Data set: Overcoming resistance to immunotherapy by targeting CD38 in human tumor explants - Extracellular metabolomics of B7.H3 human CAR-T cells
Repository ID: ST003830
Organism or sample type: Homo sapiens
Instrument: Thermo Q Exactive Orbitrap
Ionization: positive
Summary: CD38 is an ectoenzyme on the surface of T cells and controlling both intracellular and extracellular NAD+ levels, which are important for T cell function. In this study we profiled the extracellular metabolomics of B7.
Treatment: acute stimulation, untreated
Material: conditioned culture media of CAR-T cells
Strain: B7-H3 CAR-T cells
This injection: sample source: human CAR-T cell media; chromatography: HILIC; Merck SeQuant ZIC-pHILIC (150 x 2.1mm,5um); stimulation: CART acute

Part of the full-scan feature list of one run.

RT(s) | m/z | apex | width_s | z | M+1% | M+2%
247 | 214.091 | 1.1e6 | 38 | - | - | -
247 | 226.119 | 8.9e5 | 32 | - | - | -
247 | 268.129 | 6.5e5 | 43 | - | - | -
247 | 140.071 | 5.7e5 | 22 | - | - | -
248 | 180.095 | 1.1e6 | 21 | - | - | -
248 | 229.056 | 4.5e5 | 28 | - | - | -
249 | 257.128 | 1.3e6 | 28 | - | - | -
249 | 259.082 | 1.0e6 | 29 | - | - | -
249 | 444.142 | 7.0e5 | 17 | - | - | -
250 | 227.103 | 1.4e6 | 42 | - | - | -
250 | 206.083 | 7.2e5 | 25 | - | - | -
250 | 181.084 | 6.2e5 | 28 | - | - | -
250 | 257.088 | 4.1e5 | 24 | - | - | -
251 | 258.108 | 2.9e6 | 18 | 1 | 9 | -
251 | 114.091 | 2.7e6 | 36 | 1 | 10 | -
251 | 228.087 | 1.3e6 | 32 | - | - | -
251 | 147.088 | 5.8e5 | 14 | - | - | -
251 | 86.096 | 4.1e5 | 44 | - | - | -
252 | 481.212 | 2.4e6 | 36 | 1 | 33 | -
252 | 283.064 | 4.7e5 | 23 | - | - | -
254 | 162.076 | 2.3e6 | 32 | - | - | -
254 | 120.066 | 2.1e6 | 33 | - | - | -
254 | 302.071 | 1.8e6 | 15 | - | - | -
254 | 284.060 | 1.6e6 | 27 | - | - | -
254 | 139.087 | 1.3e6 | 22 | - | - | -
254 | 440.149 | 1.1e6 | 32 | - | - | -
254 | 224.013 | 8.3e5 | 23 | - | - | -
254 | 203.052 | 7.3e5 | 12 | - | - | -
254 | 484.212 | 4.4e5 | 21 | - | - | -
255 | 445.126 | 8.4e5 | 13 | - | - | -
255 | 217.104 | 7.1e5 | 22 | - | - | -
255 | 258.074 | 5.5e5 | 37 | - | - | -
255 | 490.121 | 5.1e5 | 10 | - | - | -
255 | 307.026 | 5.1e5 | 14 | - | - | -
255 | 269.099 | 4.2e5 | 48 | - | - | -
255 | 298.103 | 4.2e5 | 31 | - | - | -
256 | 368.136 | 1.3e6 | 14 | - | - | -
256 | 134.118 | 8.2e5 | 21 | - | - | -
256 | 100.076 | 7.0e5 | 36 | - | - | -
256 | 533.200 | 4.5e5 | 18 | - | - | -
257 | 222.087 | 9.8e5 | 29 | - | - | -
257 | 271.113 | 5.4e5 | 17 | - | - | -
258 | 386.146 | 1.2e6 | 10 | - | - | -
258 | 301.075 | 5.3e5 | 12 | - | - | -
258 | 303.071 | 4.2e5 | 23 | - | - | -
258 | 331.130 | 4.1e5 | 13 | - | - | -
259 | 180.095 | 9.1e5 | 13 | - | - | -
259 | 271.093 | 5.1e5 | 23 | - | - | -
261 | 254.114 | 4.6e5 | 29 | - | - | -
261 | 393.069 | 4.4e5 | 21 | - | - | -
262 | 98.071 | 1.4e6 | 3 | - | - | -
262 | 157.050 | 1.3e6 | 20 | - | - | -
262 | 107.060 | 1.1e6 | 16 | - | - | -
262 | 126.103 | 6.0e5 | 8 | - | - | -
262 | 408.167 | 5.7e5 | 12 | - | - | -
263 | 155.082 | 3.6e6 | 35 | 1 | 9 | -
263 | 186.076 | 3.3e6 | 13 | 1 | 11 | -
263 | 250.092 | 2.2e6 | 20 | 1 | 10 | 30
263 | 204.087 | 2.0e6 | 20 | 1 | 10 | -
263 | 532.197 | 1.3e6 | 20 | - | - | -
263 | 101.071 | 1.1e6 | 7 | - | - | -
263 | 136.062 | 7.7e5 | 14 | - | - | -
263 | 139.039 | 7.0e5 | 13 | - | - | -
263 | 160.097 | 5.3e5 | 31 | - | - | -
263 | 159.092 | 4.8e5 | 38 | - | - | -
264 | 174.076 | 3.5e6 | 17 | - | - | -
264 | 305.125 | 1.5e6 | 30 | - | - | -
264 | 134.027 | 1.5e6 | 15 | - | - | -
264 | 353.099 | 1.4e6 | 15 | - | - | -
264 | 324.092 | 1.1e6 | 15 | - | - | -
264 | 184.097 | 1.0e6 | 15 | - | - | -
264 | 206.048 | 4.3e5 | 9 | - | - | -
265 | 242.100 | 3.8e6 | 15 | 1 | 12 | -
265 | 331.109 | 3.0e6 | 23 | 1 | 15 | -
265 | 202.108 | 2.7e6 | 15 | 1 | 11 | -
265 | 126.055 | 2.5e6 | 20 | - | - | -
265 | 727.208 | 2.5e6 | 15 | - | - | -
265 | 597.206 | 2.2e6 | 9 | 1 | 35 | -
265 | 230.114 | 2.0e6 | 14 | - | - | -
265 | 152.057 | 1.3e6 | 13 | - | - | -
265 | 151.098 | 1.2e6 | 7 | - | - | -
265 | 136.087 | 1.0e6 | 7 | - | - | -
265 | 263.121 | 1.0e6 | 17 | - | - | -
265 | 91.054 | 7.9e5 | 30 | - | - | -
265 | 246.114 | 7.7e5 | 14 | - | - | -
265 | 312.105 | 7.1e5 | 11 | - | - | -
265 | 353.146 | 6.9e5 | 17 | - | - | -
265 | 347.083 | 5.8e5 | 15 | - | - | -
265 | 199.072 | 4.8e5 | 48 | - | - | -
265 | 340.114 | 4.5e5 | 35 | - | - | -
265 | 407.183 | 4.2e5 | 22 | - | - | -
265 | 128.042 | 4.2e5 | 14 | - | - | -
266 | 187.072 | 8.9e5 | 13 | - | - | -
266 | 157.061 | 4.8e5 | 13 | - | - | -
266 | 729.210 | 4.2e5 | 12 | - | - | -
267 | 210.134 | 1.8e6 | 16 | - | - | -
267 | 329.093 | 1.1e6 | 15 | - | - | -
267 | 261.108 | 1.1e6 | 15 | - | - | -
267 | 154.098 | 9.7e5 | 7 | - | - | -
267 | 353.087 | 6.0e5 | 25 | - | - | -
269 | 467.196 | 1.1e6 | 17 | 1 | 27 | -
269 | 166.050 | 7.2e5 | 9 | - | - | -
269 | 275.139 | 7.0e5 | 32 | - | - | -
269 | 353.292 | 4.1e5 | 16 | - | - | -
270 | 550.198 | 1.2e6 | 11 | - | - | -
270 | 198.078 | 9.7e5 | 10 | - | - | -
271 | 114.061 | 3.9e6 | 13 | - | - | -
271 | 403.183 | 1.7e6 | 10 | - | - | -
271 | 114.078 | 9.2e5 | 14 | - | - | -
271 | 370.154 | 5.8e5 | 39 | - | - | -
272 | 136.087 | 3.8e6 | 5 | - | - | -
272 | 155.093 | 3.5e6 | 5 | - | - | -
272 | 113.071 | 3.0e6 | 6 | - | - | -
272 | 163.098 | 3.0e6 | 8 | - | - | -
272 | 139.098 | 3.0e6 | 9 | - | - | -
272 | 152.082 | 2.7e6 | 5 | - | - | -
272 | 125.082 | 2.7e6 | 5 | - | - | -
272 | 128.082 | 2.6e6 | 7 | - | - | -
272 | 167.093 | 2.6e6 | 7 | - | - | -
272 | 111.092 | 2.3e6 | 8 | - | - | -
272 | 139.087 | 2.3e6 | 9 | - | - | -
272 | 170.093 | 2.2e6 | 5 | - | - | -
272 | 126.066 | 2.2e6 | 6 | - | - | -
272 | 150.103 | 2.0e6 | 10 | - | - | -
272 | 165.114 | 1.7e6 | 7 | - | - | -
272 | 207.124 | 1.7e6 | 5 | - | - | -
272 | 85.076 | 1.7e6 | 7 | - | - | -
272 | 184.108 | 1.7e6 | 22 | - | - | -
272 | 148.087 | 1.6e6 | 7 | - | - | -
272 | 142.098 | 1.4e6 | 8 | - | - | -
272 | 146.118 | 1.4e6 | 24 | - | - | -
272 | 99.055 | 1.3e6 | 6 | - | - | -
272 | 164.082 | 1.2e6 | 5 | - | - | -
272 | 168.077 | 1.2e6 | 9 | - | - | -
272 | 165.077 | 1.2e6 | 8 | - | - | -
272 | 176.093 | 1.2e6 | 7 | - | - | -
272 | 204.124 | 1.1e6 | 8 | - | - | -
272 | 109.076 | 1.1e6 | 6 | - | - | -
272 | 158.092 | 1.0e6 | 6 | - | - | -
272 | 178.098 | 9.1e5 | 5 | - | - | -
272 | 186.088 | 8.9e5 | 7 | - | - | -
272 | 221.115 | 7.8e5 | 8 | - | - | -
272 | 152.093 | 7.8e5 | 5 | - | - | -
272 | 326.146 | 5.4e5 | 23 | - | - | -
273 | 173.092 | 3.4e6 | 17 | 1 | 12 | -
273 | 333.177 | 1.1e6 | 20 | - | - | -
273 | 114.052 | 1.0e6 | 5 | - | - | -
273 | 183.094 | 7.9e5 | 10 | - | - | -
273 | 261.071 | 6.3e5 | 9 | - | - | -
273 | 139.070 | 4.8e5 | 16 | - | - | -
274 | 114.033 | 2.3e6 | 7 | - | - | -
274 | 468.183 | 6.1e5 | 21 | - | - | -
274 | 441.198 | 5.7e5 | 16 | - | - | -
275 | 311.146 | 3.9e6 | 16 | - | - | -
275 | 169.134 | 9.4e5 | 24 | - | - | -
275 | 423.189 | 8.1e5 | 18 | - | - | -
275 | 128.034 | 7.2e5 | 14 | - | - | -
277 | 129.066 | 1.7e6 | 17 | - | - | -
277 | 228.122 | 1.5e6 | 14 | - | - | -
277 | 359.158 | 7.9e5 | 11 | - | - | -
278 | 86.071 | 2.5e6 | 16 | - | - | -
278 | 488.158 | 5.3e5 | 17 | - | - | -
279 | 230.144 | 4.0e6 | 11 | - | - | -
279 | 114.034 | 2.9e6 | 6 | - | - | -
279 | 312.150 | 5.6e5 | 16 | - | - | -
280 | 114.080 | 1.4e6 | 11 | - | - | -
280 | 114.053 | 1.3e6 | 8 | - | - | -
280 | 114.056 | 7.0e5 | 11 | - | - | -
280 | 249.108 | 6.7e5 | 14 | - | - | -
280 | 114.076 | 5.7e5 | 9 | - | - | -
281 | 114.073 | 1.6e6 | 18 | - | - | -
281 | 118.088 | 1.5e6 | 14 | - | - | -
281 | 114.059 | 9.6e5 | 17 | - | - | -
282 | 358.154 | 3.6e6 | 21 | - | - | -
282 | 402.114 | 2.3e6 | 16 | 1 | 22 | -
282 | 198.095 | 6.6e5 | 20 | - | - | -
282 | 152.022 | 5.7e5 | 15 | - | - | -
282 | 438.181 | 4.6e5 | 17 | - | - | -
283 | 422.186 | 3.4e6 | 21 | - | - | -
283 | 339.141 | 2.4e6 | 11 | - | - | -
283 | 231.149 | 7.6e5 | 40 | - | - | -
283 | 237.087 | 7.0e5 | 11 | - | - | -
283 | 420.170 | 5.6e5 | 15 | - | - | -
285 | 170.092 | 3.4e6 | 5 | - | - | -
285 | 101.071 | 3.3e6 | 7 | - | - | -
285 | 307.111 | 3.3e6 | 6 | 1 | 13 | -
285 | 113.071 | 3.3e6 | 5 | - | - | -
285 | 127.087 | 3.3e6 | 6 | - | - | -
285 | 155.093 | 3.2e6 | 3 | - | - | -
285 | 136.087 | 3.2e6 | 8 | - | - | -
285 | 128.082 | 3.0e6 | 7 | - | - | -
285 | 115.087 | 2.9e6 | 6 | - | - | -
285 | 156.077 | 2.4e6 | 5 | - | - | -
285 | 278.087 | 2.4e6 | 15 | - | - | -
285 | 125.082 | 2.3e6 | 10 | - | - | -
285 | 126.066 | 2.3e6 | 7 | - | - | -
285 | 207.124 | 1.9e6 | 6 | - | - | -
285 | 212.103 | 1.9e6 | 20 | - | - | -
285 | 397.081 | 1.7e6 | 56 | - | - | -
285 | 184.108 | 1.6e6 | 6 | - | - | -
285 | 311.132 | 1.5e6 | 51 | - | - | -
285 | 176.093 | 1.5e6 | 6 | - | - | -
285 | 199.085 | 1.4e6 | 44 | - | - | -
285 | 245.113 | 1.3e6 | 13 | - | - | -
285 | 165.114 | 1.3e6 | 7 | - | - | -
285 | 158.092 | 1.2e6 | 6 | - | - | -
285 | 142.061 | 1.1e6 | 8 | - | - | -
285 | 469.195 | 9.3e5 | 20 | - | - | -
285 | 116.073 | 9.2e5 | 17 | - | - | -
285 | 350.121 | 8.9e5 | 24 | - | - | -
285 | 204.124 | 8.4e5 | 21 | - | - | -
285 | 437.150 | 8.0e5 | 3 | - | - | -
285 | 115.073 | 7.8e5 | 22 | - | - | -
285 | 221.115 | 7.5e5 | 6 | - | - | -
285 | 200.103 | 7.1e5 | 7 | - | - | -
285 | 311.037 | 7.0e5 | 20 | - | - | -
285 | 253.131 | 6.7e5 | 15 | - | - | -
285 | 152.093 | 6.0e5 | 10 | - | - | -
286 | 226.082 | 2.5e6 | 14 | - | - | -
286 | 322.177 | 5.7e5 | 9 | - | - | -
286 | 411.124 | 4.9e5 | 30 | - | - | -
286 | 237.196 | 4.6e5 | 14 | - | - | -
287 | 166.078 | 3.7e6 | 11 | - | - | -
287 | 120.076 | 3.6e6 | 7 | - | - | -
287 | 267.077 | 8.2e5 | 17 | - | - | -
288 | 120.116 | 1.7e6 | 16 | - | - | -
288 | 197.075 | 1.0e6 | 20 | - | - | -
288 | 551.201 | 5.5e5 | 20 | - | - | -
289 | 325.154 | 1.8e6 | 30 | - | - | -
289 | 174.058 | 1.8e6 | 24 | - | - | -
289 | 128.053 | 1.8e6 | 28 | - | - | -
289 | 325.121 | 1.5e6 | 42 | - | - | -
289 | 298.114 | 1.3e6 | 20 | - | - | -
289 | 728.211 | 1.2e6 | 24 | - | - | -
289 | 347.137 | 9.9e5 | 23 | - | - | -
289 | 166.111 | 9.6e5 | 14 | - | - | -
289 | 120.093 | 5.1e5 | 7 | - | - | -
289 | 330.144 | 4.7e5 | 11 | - | - | -
289 | 96.056 | 4.7e5 | 33 | - | - | -
289 | 91.053 | 4.5e5 | 32 | - | - | -
290 | 227.085 | 3.8e6 | 21 | 1 | 17 | -
290 | 705.226 | 2.6e6 | 23 | 1 | 41 | 17
290 | 356.116 | 2.5e6 | 34 | 1 | 16 | -
290 | 241.064 | 1.9e6 | 20 | - | - | -
290 | 597.205 | 1.4e6 | 20 | 1 | 32 | -
290 | 186.088 | 1.2e6 | 10 | - | - | -
290 | 177.102 | 8.4e5 | 10 | - | - | -
290 | 79.054 | 7.1e5 | 14 | - | - | -
290 | 293.113 | 6.7e5 | 26 | - | - | -
290 | 172.097 | 5.2e5 | 10 | - | - | -
290 | 464.162 | 5.2e5 | 16 | - | - | -
290 | 88.278 | 4.9e5 | 24 | - | - | -
292 | 128.101 | 3.7e6 | 17 | - | - | -
292 | 250.092 | 2.8e6 | 29 | - | - | -
292 | 91.054 | 2.0e6 | 24 | - | - | -
292 | 119.073 | 1.4e6 | 13 | - | - | -
292 | 148.076 | 1.2e6 | 21 | - | - | -
292 | 105.070 | 9.6e5 | 10 | - | - | -
292 | 230.158 | 7.6e5 | 25 | - | - | -
292 | 217.064 | 7.4e5 | 28 | - | - | -
292 | 172.116 | 5.4e5 | 48 | - | - | -
292 | 311.160 | 5.4e5 | 17 | - | - | -
292 | 189.070 | 4.6e5 | 36 | - | - | -
292 | 155.045 | 4.4e5 | 26 | - | - | -
293 | 167.084 | 3.8e6 | 15 | - | - | -
293 | 111.081 | 2.8e6 | 9 | - | - | -
293 | 121.078 | 2.6e6 | 16 | - | - | -
293 | 550.198 | 2.4e6 | 20 | - | - | -
293 | 77.038 | 1.7e6 | 9 | - | - | -
293 | 121.065 | 1.2e6 | 15 | - | - | -
293 | 152.108 | 6.9e5 | 21 | - | - | -
293 | 481.175 | 6.7e5 | 33 | - | - | -
293 | 174.113 | 6.6e5 | 31 | - | - | -
294 | 166.145 | 2.0e6 | 15 | - | - | -
294 | 166.075 | 1.7e6 | 16 | - | - | -
294 | 120.117 | 1.6e6 | 10 | - | - | -
294 | 332.112 | 7.3e5 | 46 | - | - | -
294 | 393.070 | 6.2e5 | 25 | - | - | -
294 | 199.117 | 6.0e5 | 13 | - | - | -
294 | 181.080 | 5.7e5 | 41 | - | - | -
294 | 729.209 | 4.6e5 | 11 | - | - | -
295 | 104.058 | 3.1e6 | 17 | - | - | -
295 | 727.208 | 2.7e6 | 25 | - | - | -
295 | 122.088 | 2.6e6 | 17 | - | - | -
295 | 166.096 | 2.6e6 | 18 | - | - | -
295 | 114.037 | 2.3e6 | 26 | - | - | -
295 | 230.114 | 1.9e6 | 18 | - | - | -
295 | 120.087 | 1.8e6 | 16 | - | - | -
295 | 518.196 | 1.0e6 | 22 | - | - | -
295 | 102.047 | 6.6e5 | 16 | - | - | -
295 | 353.296 | 6.3e5 | 18 | - | - | -
295 | 169.084 | 4.9e5 | 17 | - | - | -
296 | 207.113 | 2.8e6 | 21 | - | - | -
296 | 353.139 | 2.1e6 | 53 | - | - | -
296 | 353.135 | 1.8e6 | 14 | - | - | -
297 | 120.046 | 1.6e6 | 17 | - | - | -
297 | 166.098 | 1.5e6 | 10 | - | - | -
297 | 120.088 | 1.2e6 | 17 | - | - | -
297 | 166.062 | 9.4e5 | 15 | - | - | -
297 | 166.103 | 8.7e5 | 11 | - | - | -
298 | 120.090 | 6.6e5 | 16 | - | - | -
298 | 192.102 | 5.3e5 | 26 | - | - | -
298 | 146.980 | 4.8e5 | 69 | - | - | -
298 | 112.112 | 4.6e5 | 10 | - | - | -
300 | 311.123 | 2.0e6 | 34 | - | - | -
300 | 395.127 | 2.0e6 | 25 | - | - | -
300 | 155.034 | 1.6e6 | 24 | - | - | -
300 | 404.218 | 9.0e5 | 17 | - | - | -
300 | 356.125 | 7.9e5 | 26 | - | - | -
300 | 166.100 | 5.9e5 | 9 | - | - | -
300 | 139.070 | 4.3e5 | 9 | - | - | -
301 | 210.050 | 1.6e6 | 22 | - | - | -
301 | 560.206 | 1.4e6 | 18 | - | - | -
301 | 340.114 | 5.6e5 | 5 | - | - | -
301 | 172.097 | 5.2e5 | 6 | - | - | -
302 | 157.061 | 3.0e6 | 30 | - | - | -
302 | 127.050 | 2.0e6 | 26 | - | - | -
302 | 124.087 | 1.3e6 | 10 | - | - | -
302 | 200.092 | 1.3e6 | 28 | - | - | -
302 | 178.086 | 1.2e6 | 28 | - | - | -
302 | 234.149 | 8.5e5 | 36 | - | - | -
302 | 290.087 | 6.1e5 | 63 | - | - | -
302 | 138.055 | 5.5e5 | 16 | - | - | -
302 | 222.080 | 5.4e5 | 39 | - | - | -
302 | 353.290 | 4.6e5 | 15 | - | - | -
302 | 231.149 | 4.4e5 | 11 | - | - | -
302 | 253.131 | 4.4e5 | 17 | - | - | -
302 | 130.086 | 4.1e5 | 15 | - | - | -
303 | 268.133 | 1.8e6 | 18 | - | - | -
303 | 129.066 | 1.3e6 | 20 | - | - | -
303 | 166.142 | 1.1e6 | 10 | - | - | -
303 | 396.131 | 6.1e5 | 16 | - | - | -
303 | 120.096 | 5.0e5 | 6 | - | - | -
303 | 273.119 | 4.7e5 | 20 | - | - | -
303 | 261.108 | 4.1e5 | 26 | - | - | -
303 | 237.196 | 4.1e5 | 100 | - | - | -
304 | 320.151 | 1.1e6 | 14 | - | - | -
304 | 248.149 | 1.0e6 | 28 | - | - | -
305 | 392.076 | 9.7e5 | 24 | - | - | -
305 | 294.137 | 7.6e5 | 26 | - | - | -
305 | 398.128 | 7.3e5 | 20 | - | - | -
305 | 417.109 | 5.1e5 | 18 | - | - | -
305 | 312.126 | 4.2e5 | 21 | - | - | -
306 | 173.045 | 2.5e6 | 18 | - | - | -
306 | 144.066 | 1.3e6 | 26 | - | - | -
306 | 458.200 | 8.3e5 | 9 | - | - | -
306 | 252.034 | 6.9e5 | 32 | - | - | -
306 | 347.083 | 6.7e5 | 29 | - | - | -
306 | 114.055 | 6.5e5 | 25 | - | - | -
306 | 415.123 | 5.4e5 | 15 | - | - | -
306 | 358.167 | 4.7e5 | 9 | - | - | -
306 | 749.188 | 4.6e5 | 13 | - | - | -
306 | 199.072 | 4.4e5 | 26 | - | - | -
308 | 258.134 | 2.5e6 | 31 | 1 | 11 | -
308 | 186.076 | 2.1e6 | 21 | - | - | -
308 | 312.152 | 1.2e6 | 14 | - | - | -
308 | 329.093 | 1.1e6 | 18 | - | - | -
308 | 248.094 | 1.1e6 | 21 | - | - | -
308 | 331.130 | 1.1e6 | 10 | - | - | -
308 | 287.141 | 1.1e6 | 10 | - | - | -
308 | 393.192 | 9.7e5 | 18 | - | - | -
308 | 347.103 | 7.3e5 | 31 | - | - | -
308 | 127.123 | 6.1e5 | 14 | - | - | -
308 | 147.085 | 5.9e5 | 36 | - | - | -
308 | 184.061 | 5.5e5 | 23 | - | - | -
308 | 220.082 | 5.4e5 | 24 | - | - | -
308 | 376.177 | 5.1e5 | 17 | - | - | -
308 | 109.101 | 4.2e5 | 24 | - | - | -
309 | 230.139 | 2.5e6 | 24 | 1 | 11 | -
309 | 204.087 | 2.2e6 | 25 | - | - | -
309 | 189.074 | 1.4e6 | 13 | - | - | -
309 | 312.095 | 6.7e5 | 8 | - | - | -
309 | 183.077 | 6.2e5 | 22 | - | - | -
310 | 124.087 | 1.5e6 | 7 | - | - | -
310 | 137.040 | 1.2e6 | 14 | - | - | -
310 | 234.077 | 8.3e5 | 36 | - | - | -
310 | 156.070 | 6.3e5 | 16 | - | - | -
311 | 394.188 | 3.4e6 | 21 | 1 | 19 | -
311 | 137.051 | 1.7e6 | 10 | - | - | -
311 | 195.077 | 1.6e6 | 15 | - | - | -
311 | 175.077 | 1.4e6 | 17 | - | - | -
311 | 128.071 | 1.4e6 | 44 | - | - | -
311 | 201.124 | 1.1e6 | 17 | - | - | -
311 | 102.055 | 9.5e5 | 21 | - | - | -
311 | 510.227 | 8.6e5 | 11 | - | - | -
311 | 124.063 | 6.6e5 | 16 | - | - | -
311 | 412.129 | 4.7e5 | 16 | - | - | -
312 | 291.119 | 4.0e6 | 16 | - | - | -
312 | 104.071 | 3.9e6 | 22 | - | - | -
312 | 313.092 | 3.3e6 | 18 | - | - | -
312 | 255.098 | 3.3e6 | 49 | - | - | -
312 | 101.041 | 2.6e6 | 17 | - | - | -
312 | 414.121 | 2.4e6 | 18 | - | - | -
312 | 296.160 | 2.0e6 | 30 | - | - | -
312 | 192.092 | 2.0e6 | 17 | - | - | -
312 | 410.181 | 1.9e6 | 16 | - | - | -
312 | 413.125 | 1.8e6 | 20 | - | - | -
312 | 201.087 | 1.6e6 | 25 | - | - | -
312 | 156.066 | 1.2e6 | 29 | - | - | -
312 | 214.073 | 1.1e6 | 14 | - | - | -
